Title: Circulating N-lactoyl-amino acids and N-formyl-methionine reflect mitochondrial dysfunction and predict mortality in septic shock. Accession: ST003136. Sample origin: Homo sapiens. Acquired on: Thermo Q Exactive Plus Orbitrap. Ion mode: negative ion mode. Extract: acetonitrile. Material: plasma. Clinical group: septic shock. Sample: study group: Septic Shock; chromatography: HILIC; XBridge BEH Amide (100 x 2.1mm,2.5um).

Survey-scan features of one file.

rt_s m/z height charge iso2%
308 547.169 4.0e5 - -
308 280.086 4.0e5 - -
308 217.038 3.7e5 - -
308 335.129 3.2e5 - -
308 109.041 2.7e5 - -
308 217.083 2.6e5 - -
308 179.069 2.6e5 - -
308 289.124 2.5e5 - -
308 278.118 1.8e5 - -
308 277.033 1.7e5 - -
308 205.052 1.3e5 - -
309 371.160 1.3e6 - -
309 325.135 6.2e5 - -
309 91.004 5.0e5 - -
309 171.066 4.9e5 - -
309 265.093 3.8e5 - -
309 159.077 3.5e5 - -
309 291.568 3.4e5 - -
309 314.093 3.2e5 - -
309 94.039 2.9e5 - -
309 111.009 2.6e5 - -
309 775.847 2.5e5 - -
309 247.101 2.4e5 - -
309 367.144 2.4e5 - -
309 158.046 2.4e5 - -
309 183.077 2.4e5 - -
309 327.101 1.3e5 - -
309 546.173 1.3e5 - -
311 166.062 1.3e6 - -
311 225.062 1.3e6 - -
311 115.040 1.0e6 - -
311 183.069 8.7e5 - -
311 87.027 8.6e5 - -
311 316.116 8.5e5 - -
311 145.062 7.8e5 - -
311 107.035 7.0e5 - -
311 148.052 6.8e5 - -
311 99.045 6.8e5 - -
311 76.040 5.4e5 - -
311 103.022 3.7e5 - -
311 110.045 3.5e5 - -
311 190.054 3.3e5 - -
311 103.029 3.1e5 - -
311 293.049 2.9e5 - -
311 86.001 1.4e5 - -
312 227.087 1.2e6 - -
312 97.030 1.2e6 - -
312 153.017 8.6e5 - -
312 368.049 7.6e5 - -
312 439.161 6.1e5 - -
312 122.045 5.9e5 - -
312 261.059 5.4e5 - -
312 231.082 4.7e5 - -
312 102.046 4.6e5 - -
312 434.021 4.3e5 - -
312 134.178 4.1e5 - -
312 553.189 4.0e5 - -
312 256.050 3.3e5 - -
312 378.150 3.0e5 - -
312 207.051 2.9e5 - -
312 320.110 2.7e5 - -
312 169.070 2.5e5 - -
312 305.161 2.5e5 - -
312 120.045 1.9e5 - -
312 559.209 1.9e5 - -
312 86.052 1.8e5 - -
312 128.005 1.3e5 - -
312 283.264 1.1e5 - -
313 101.061 9.1e5 - -
313 288.140 5.0e5 - -
313 233.078 3.7e5 - -
313 252.074 3.6e5 - -
313 204.051 3.6e5 - -
313 156.027 3.2e5 - -
313 201.038 2.5e5 - -
313 231.124 2.5e5 - -
313 178.974 2.3e5 - -
313 126.019 1.8e5 - -
314 135.083 1.2e6 - -
314 162.041 6.8e5 - -
314 134.979 6.0e5 - -
314 193.072 5.0e5 - -
314 135.053 4.1e5 - -
314 211.061 4.0e5 - -
314 369.110 4.0e5 - -
314 127.001 3.8e5 - -
314 112.986 3.4e5 - -
314 133.014 3.0e5 - -
314 253.093 2.8e5 - -
314 375.130 2.1e5 - -
314 317.099 1.6e5 - -
314 113.035 1.3e5 - -
315 342.119 6.1e5 - -
315 275.054 4.6e5 - -
315 161.009 1.6e5 - -
316 256.094 1.2e6 - -
316 319.067 1.2e6 - -
316 411.127 7.6e5 - -
316 284.145 7.0e5 - -
316 329.088 6.9e5 - -
